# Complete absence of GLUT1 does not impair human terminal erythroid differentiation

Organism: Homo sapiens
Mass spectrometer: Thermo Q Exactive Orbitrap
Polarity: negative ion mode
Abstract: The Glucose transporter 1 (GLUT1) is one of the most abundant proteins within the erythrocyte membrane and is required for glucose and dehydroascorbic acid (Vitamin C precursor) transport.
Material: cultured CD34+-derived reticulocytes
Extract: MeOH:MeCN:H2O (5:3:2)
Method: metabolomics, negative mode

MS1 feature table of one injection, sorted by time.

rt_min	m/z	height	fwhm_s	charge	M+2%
1.88	449.129	2.3e4	7	1	-
1.88	99.924	2.2e4	11	-	-
1.88	295.050	2.2e4	2	-	-
1.88	295.086	1.5e4	9	-	-
1.88	478.198	1.2e4	2	-	-
1.88	745.139	9.4e3	15	-	-
1.88	448.133	8.5e3	5	-	-
1.88	201.112	8.0e3	5	-	-
1.88	114.018	7.5e3	12	-	-
1.88	337.017	5.8e3	6	-	-
1.89	305.079	6.7e4	2	-	-
1.89	279.077	5.1e4	2	-	-
1.89	303.121	4.4e4	2	-	-
1.89	315.098	2.5e4	3	-	-
1.89	417.229	1.8e4	4	-	-
1.89	311.088	1.8e4	1	-	-
1.89	253.217	8.9e3	10	-	-
1.89	123.901	8.2e3	10	-	-
1.89	329.197	8.1e3	2	-	-
1.89	329.160	6.4e3	3	-	-
1.90	305.032	3.4e4	8	-	-
1.90	150.001	2.7e4	2	-	-
1.90	291.200	2.3e4	2	-	-
1.90	299.186	2.0e4	3	-	-
1.90	323.168	1.5e4	2	-	-
1.90	532.301	6.8e3	9	-	-
1.90	219.087	5.3e3	6	-	-
1.91	379.156	7.0e4	2	-	-
1.91	281.176	6.0e4	2	-	-
1.91	377.157	5.9e4	3	-	-
1.91	177.091	5.5e4	2	-	-
1.91	507.272	4.5e4	2	-	-
1.91	531.272	3.9e4	2	-	-
1.91	207.105	3.7e4	9	-	-
1.91	201.149	3.5e4	2	-	-
1.91	369.127	3.1e4	2	-	-
1.91	411.093	2.8e4	2	-	-
1.91	394.148	2.8e4	1	-	-
1.91	396.146	2.6e4	2	-	-
1.91	395.129	2.2e4	1	-	-
1.91	99.007	2.2e4	2	-	-
1.91	383.044	2.1e4	2	-	-
1.91	183.012	1.8e4	4	-	-
1.91	383.008	1.6e4	11	-	-
1.91	238.912	1.5e4	7	-	-
1.91	621.305	1.2e4	2	-	-
1.91	304.036	9.3e3	9	-	-
1.91	239.129	9.0e3	6	-	-
1.91	316.890	8.3e3	3	-	-
1.91	281.248	7.9e3	8	-	-
1.91	389.237	6.0e3	9	-	-
1.91	140.985	5.8e3	14	-	-
1.91	165.018	5.7e3	3	-	-
1.92	673.186	3.9e4	2	1	-
1.92	649.142	2.7e4	2	-	-
1.92	775.273	2.4e4	2	-	-
1.92	255.160	1.6e4	4	-	-
1.92	676.161	1.2e4	3	-	-
1.92	315.075	9.2e3	13	-	-
1.92	395.239	7.6e3	9	-	-
1.92	273.075	6.6e3	7	-	-
1.92	227.128	6.5e3	5	-	-
1.92	150.888	6.4e3	8	-	-
1.92	719.534	5.8e3	4	-	-
1.92	446.258	7.0e4	2	1	-
1.92	393.171	6.0e4	2	-	-
1.92	277.144	5.7e4	2	-	-
1.92	243.160	4.5e4	2	-	-
1.92	533.288	4.2e4	2	-	-
1.92	329.288	2.6e4	7	-	-
1.92	409.145	1.8e4	2	-	-
1.92	211.126	1.7e4	12	-	-
1.92	380.257	1.4e4	11	-	-
1.92	337.185	1.4e4	2	-	-
1.92	117.018	1.1e4	15	-	-
1.92	167.107	9.9e3	4	-	-
1.92	371.226	8.5e3	10	-	-
1.92	815.554	7.7e3	6	-	-
1.92	355.231	6.1e3	8	-	-
1.93	265.181	6.5e4	3	-	-
1.93	235.133	3.9e4	2	-	-
1.93	257.175	3.2e4	2	-	-
1.94	307.155	7.3e4	2	-	-
1.94	509.288	6.7e4	2	-	-
1.94	287.129	5.0e4	2	-	-
1.94	559.304	3.0e4	2	-	-
1.94	485.279	2.7e4	1	-	-
1.94	253.144	2.1e4	2	-	-
1.94	407.187	1.7e4	3	-	-
1.95	375.179	7.2e4	2	1	-
1.95	610.341	5.9e4	2	-	-
1.95	307.195	5.0e4	2	-	-
1.95	270.207	4.9e4	2	-	-
1.95	367.108	4.0e4	1	-	-
1.95	433.093	3.4e4	1	-	-
1.95	677.357	3.1e4	1	-	-
1.95	305.215	2.9e4	3	-	-
1.95	391.153	2.7e4	1	-	-
1.95	367.215	2.2e4	2	-	-
1.95	482.254	2.1e4	7	2	-
1.95	71.012	2.1e4	2	-	-
1.95	350.210	1.7e4	4	-	-
1.95	655.366	1.5e4	2	-	-
1.95	439.125	1.5e4	2	-	-
1.95	213.185	6.1e3	16	-	-
1.95	603.354	6.5e4	1	-	-
1.95	409.096	4.3e4	2	-	-
1.95	701.448	4.1e4	1	-	-
1.95	394.126	3.2e4	1	-	-
1.95	99.007	3.2e4	2	-	-
1.95	638.330	2.5e4	2	-	-
1.95	343.213	2.4e4	1	-	-
1.95	411.239	1.6e4	2	-	-
1.95	699.245	1.4e4	1	-	-
1.95	217.853	1.2e4	7	-	-
1.95	231.175	1.0e4	2	-	-
1.95	817.536	1.0e4	10	-	-
1.95	582.378	6.4e3	4	-	-
1.96	353.155	5.8e4	2	-	-
1.96	372.166	5.6e4	2	-	-
1.96	319.231	4.8e4	2	-	-
1.96	387.286	4.5e4	2	-	-
1.96	377.157	3.9e4	2	-	-
1.96	417.210	3.7e4	2	-	-
1.96	345.147	3.5e4	2	-	-
1.96	155.106	2.6e4	4	-	-
1.96	352.249	2.1e4	2	-	-
1.96	195.102	1.3e4	4	-	-
1.96	363.185	1.3e4	7	-	-
1.96	347.144	1.1e4	3	-	-
1.96	664.347	1.1e4	2	-	-
1.96	507.121	8.8e3	16	-	-
1.96	687.546	8.8e3	10	-	-
1.96	285.170	8.4e3	5	-	-
1.96	235.170	8.2e3	3	-	-
1.96	421.262	7.2e3	8	-	-
1.97	678.362	3.7e4	3	-	-
1.97	654.362	3.4e4	1	-	-
1.97	351.034	3.3e4	2	-	-
1.97	819.551	2.6e4	8	-	-
1.97	640.347	2.4e4	2	-	-
1.97	353.215	2.3e4	2	-	-
1.97	745.550	2.2e4	12	-	-
1.97	694.357	1.1e4	3	-	-
1.97	666.362	1.1e4	2	-	-
1.97	402.232	6.5e4	2	-	-
1.97	315.058	6.1e4	2	-	-
1.97	305.067	4.5e4	2	-	-
1.97	608.320	4.3e4	2	-	-
1.97	469.283	2.8e4	2	-	-
1.97	764.556	2.0e4	6	1	-
1.97	373.045	1.8e4	3	-	-
1.97	776.550	1.6e4	3	-	-
1.98	666.059	5.4e4	1	-	-
1.98	267.114	4.7e4	2	-	-
1.98	229.180	3.3e4	2	-	-
1.98	341.044	1.8e4	2	-	-
1.98	429.180	1.7e4	12	-	-
1.98	513.308	8.9e3	2	-	-
1.98	788.580	8.9e3	6	-	-
1.99	449.312	5.9e4	2	-	-
1.99	161.912	4.6e4	8	-	-
1.99	277.144	4.1e4	2	-	-
1.99	159.938	2.2e4	3	-	-
1.99	737.537	2.0e4	8	1	-
1.99	367.160	1.8e4	10	-	-
1.99	383.174	1.7e4	7	-	-
1.99	718.394	1.6e4	2	-	-
1.99	568.362	1.4e4	13	-	-
1.99	150.888	1.0e4	2	-	-
1.99	949.524	1.0e4	3	-	-
1.99	138.889	1.0e4	6	-	-
1.99	242.176	7.8e3	6	-	-
1.99	783.501	7.4e3	3	-	-
1.99	241.217	7.2e3	15	-	-
1.99	445.138	6.6e3	2	-	-
1.99	965.518	5.8e3	3	-	-
1.99	225.110	6.9e4	2	-	-
1.99	650.367	4.7e4	2	1	-
1.99	551.380	3.2e4	2	-	-
1.99	193.086	2.9e4	2	-	-
1.99	227.068	2.6e4	2	-	-
1.99	437.267	2.6e4	2	-	-
1.99	814.552	1.8e4	8	-	-
1.99	359.262	1.8e4	8	-	-
1.99	279.233	1.5e4	3	-	-
1.99	761.517	9.9e3	6	-	-
1.99	714.507	7.2e3	5	-	-
2.00	271.191	3.2e4	2	-	-
2.00	481.299	3.1e4	2	-	-
2.00	832.510	2.9e4	7	1	-
2.00	74.988	2.8e4	1	-	-
2.00	251.165	2.7e4	3	-	-
2.00	281.175	2.7e4	2	-	-
2.00	299.186	2.5e4	2	-	-
2.00	910.454	2.2e4	7	1	-
2.00	816.532	2.2e4	8	-	-
2.00	314.079	2.1e4	2	-	-
2.00	820.553	2.0e4	9	-	-
2.00	787.534	2.0e4	7	-	-
2.00	844.606	1.8e4	6	1	-
2.00	762.585	1.7e4	5	-	-
2.00	315.075	1.6e4	2	-	-
2.00	792.528	1.6e4	10	1	-
2.00	746.553	1.2e4	5	-	-
2.00	773.581	1.2e4	11	-	-
2.00	179.055	1.1e4	5	-	-
2.00	213.055	1.1e4	4	-	-
2.00	376.225	1.0e4	3	-	-
2.00	789.581	1.0e4	2	-	-
2.00	800.544	1.0e4	8	-	-
2.00	648.352	7.2e3	2	-	-
2.01	193.159	6.4e4	1	-	-
2.01	227.021	5.8e4	1	-	-
2.01	249.186	5.5e4	1	-	-
2.01	275.036	4.4e4	1	-	-
2.01	219.175	4.2e4	2	-	-
2.01	241.039	4.0e4	2	-	-
2.01	816.575	3.2e4	10	-	-
2.01	207.138	3.2e4	2	-	-
2.01	289.144	2.8e4	1	-	-
2.01	554.346	2.7e4	4	-	-
2.01	357.122	2.7e4	7	-	-
2.01	320.223	2.6e4	1	-	-
2.01	311.117	2.3e4	6	-	-
2.01	749.575	2.2e4	10	-	-
2.01	299.026	2.1e4	2	-	-
2.01	832.606	1.9e4	8	-	-
2.01	830.497	1.8e4	6	1	-
2.01	379.216	1.6e4	2	-	-
2.01	167.107	1.6e4	5	-	-
2.01	283.191	1.4e4	8	-	-
2.01	865.579	1.4e4	4	-	-
2.01	722.512	1.2e4	8	-	-
2.01	442.292	1.1e4	1	-	-
2.01	347.094	1.1e4	6	-	-
2.01	845.564	1.1e4	3	-	-
2.01	406.271	1.0e4	3	-	-
2.01	790.596	9.8e3	7	-	-
2.01	685.463	7.2e3	4	-	-
2.01	341.251	7.1e3	6	-	-
2.01	843.551	2.5e4	8	1	-
2.01	760.513	2.1e4	6	-	-
2.01	717.526	1.6e4	8	-	-
2.01	850.560	9.9e3	6	-	-
2.01	769.556	9.7e3	5	-	-
2.01	794.570	8.8e3	5	-	-
2.01	134.864	7.5e3	12	-	-
2.02	177.091	7.2e4	2	-	-
2.02	788.545	5.7e4	10	1	-
2.02	259.137	5.5e4	2	-	-
2.02	191.107	3.7e4	4	-	-
2.02	786.531	3.7e4	7	-	-
2.02	297.170	3.3e4	2	-	-
2.02	824.544	3.3e4	5	1	-
2.02	761.581	3.1e4	12	-	-
2.02	689.427	3.0e4	2	-	-
2.02	796.513	1.9e4	6	1	-
2.02	782.498	1.8e4	5	-	-
2.02	864.575	1.5e4	6	-	-
2.02	860.543	1.3e4	4	-	-
2.02	701.533	1.3e4	3	-	-
2.02	335.223	1.3e4	2	-	-
2.02	830.590	1.1e4	8	-	-
2.02	451.291	1.1e4	5	-	-
2.02	719.534	1.0e4	5	-	-
2.02	793.560	9.9e3	2	-	-
2.02	741.527	9.5e3	6	-	-
2.02	421.262	8.8e3	3	-	-
2.02	219.087	8.3e3	4	-	-
2.02	448.167	6.2e3	6	-	-
2.02	463.231	6.4e4	2	-	-
2.02	441.249	5.0e4	2	-	-
2.02	479.204	3.5e4	2	-	-
2.02	87.043	2.4e4	2	-	-
2.02	861.552	2.4e4	3	1	-
2.02	749.532	2.3e4	8	-	-
2.02	87.044	2.0e4	2	-	-
2.02	817.579	1.9e4	8	1	-
2.02	733.550	1.8e4	7	1	-
2.02	485.275	1.7e4	2	-	-
2.02	858.525	1.2e4	7	-	-
2.02	842.585	1.1e4	6	-	-
2.02	866.589	9.4e3	6	-	-
2.02	806.497	9.2e3	3	-	-
2.02	169.065	7.8e3	5	-	-
2.02	724.528	7.4e3	3	-	-
2.02	745.137	7.0e3	3	-	-
2.03	169.122	5.2e4	3	-	-
2.03	287.186	1.5e4	2	-	-
2.03	933.534	1.3e4	2	-	-
2.03	237.149	1.1e4	11	-	-
2.03	390.276	6.7e3	3	-	-
2.04	243.196	3.8e4	3	1	-
2.04	154.062	3.2e4	1	-	-
2.04	267.160	9.3e3	2	-	-
2.04	758.499	8.1e3	2	-	-
2.04	361.278	6.1e3	3	-	-
2.05	258.052	4.2e4	2	-	-
2.05	742.539	1.9e4	8	-	-
2.05	852.575	1.7e4	8	1	-
2.05	752.553	1.4e4	8	-	-
2.05	243.160	1.3e4	3	-	-
2.05	235.170	9.6e3	2	-	-
2.05	833.610	9.1e3	6	-	-
2.05	726.544	9.1e3	7	-	-
2.05	917.538	7.1e3	2	-	-
2.05	408.268	2.8e4	7	-	-
2.05	352.221	2.6e4	2	-	-
2.05	219.102	2.0e4	2	-	-
2.05	377.273	1.8e4	6	-	-
2.05	533.351	1.6e4	4	1	-
2.05	333.207	1.5e4	3	-	-
2.05	617.481	9.7e3	2	-	-
2.05	728.559	9.1e3	6	-	-
2.05	468.233	8.9e3	6	-	-
2.05	818.531	7.5e3	2	-	-
2.06	241.181	7.1e4	5	1	-
2.06	283.264	4.8e4	10	-	-
2.06	267.114	4.4e4	2	-	-
2.06	688.581	3.9e4	4	1	-
2.06	285.207	3.8e4	2	-	-
2.06	380.280	3.3e4	2	-	-
2.06	389.274	3.2e4	6	-	-
2.06	468.289	3.1e4	4	-	-
2.06	701.593	2.8e4	3	1	-
2.06	366.220	2.8e4	4	-	-
2.06	391.316	2.8e4	4	-	-
2.06	391.288	2.6e4	6	-	-
2.06	357.246	2.5e4	6	-	-
2.06	405.267	2.5e4	15	-	-
2.06	425.185	2.4e4	5	-	-
2.06	403.252	2.2e4	8	-	-
2.06	339.236	2.2e4	5	-	-
2.06	403.324	2.0e4	6	-	-
2.06	412.171	1.6e4	7	-	-
2.06	135.970	1.6e4	6	-	-
2.06	403.288	1.6e4	4	1	-
2.06	450.296	1.4e4	2	-	-
2.06	474.387	1.4e4	4	-	-
2.06	257.212	1.3e4	2	-	-
2.06	579.357	1.3e4	4	-	-
2.06	343.267	1.3e4	7	-	-
2.06	614.358	1.1e4	6	-	-
2.06	417.340	1.0e4	3	-	-
2.06	381.195	9.9e3	3	-	-
2.06	447.064	9.6e3	3	-	-
2.06	641.572	6.9e3	3	-	-
2.06	95.023	6.5e3	4	-	-
2.06	101.059	6.3e3	3	-	-
2.07	167.143	4.5e4	1	-	-
2.07	389.076	4.5e4	2	-	-
2.07	298.046	3.7e4	3	-	-
2.07	253.181	2.2e4	2	-	-
2.07	471.262	2.2e4	8	-	-
2.07	132.866	1.7e4	3	-	-
2.07	256.236	1.3e4	22	-	-
2.07	281.248	1.0e4	6	-	-
2.07	587.340	9.8e3	3	-	-
2.07	128.009	2.2e4	7	-	-
2.08	216.853	4.4e4	2	-	-
2.08	175.112	4.3e4	2	-	-
2.08	700.529	3.9e4	2	-	-
2.08	711.477	3.7e4	2	2	-
2.09	339.199	6.7e4	2	-	-
2.09	297.153	5.7e4	2	-	-
2.09	69.420	5.7e4	2	-	-
2.09	792.555	4.4e4	3	-	-
2.09	724.489	3.4e4	3	-	-
2.09	180.032	3.0e4	3	-	-
2.09	710.470	2.5e4	2	-	-
2.09	100.932	2.1e4	3	-	-
2.10	774.545	6.4e4	3	-	-
2.10	919.760	6.3e4	2	1	-
2.10	716.524	5.8e4	3	-	-
2.10	698.972	5.4e4	3	-	-
2.10	291.197	5.1e4	1	-	-
2.10	697.463	3.1e4	2	2	-
2.10	777.562	2.2e4	5	-	-
2.10	315.136	3.5e4	1	-	-
2.10	428.874	3.3e4	1	-	-
2.11	257.212	2.4e4	1	-	-
2.11	265.181	2.0e4	1	-	-
2.11	181.159	6.0e4	2	-	-
2.11	345.168	5.6e4	3	-	-
2.11	190.099	4.8e4	1	-	-
2.11	259.134	4.4e4	1	-	-
2.11	183.138	3.9e4	5	-	-
2.11	403.252	2.5e4	10	-	-
2.11	249.149	2.1e4	2	-	-
2.11	816.532	2.1e4	4	-	-
2.11	195.138	1.7e4	5	-	-
2.11	794.569	1.6e4	3	-	-
2.11	236.105	1.5e4	3	-	-
2.11	422.150	1.5e4	1	-	-
2.11	169.122	1.5e4	3	-	-
2.11	337.238	1.4e4	1	-	-
2.11	743.543	1.2e4	3	-	-
2.12	323.186	6.3e4	1	-	-
2.12	301.040	4.1e4	1	-	-
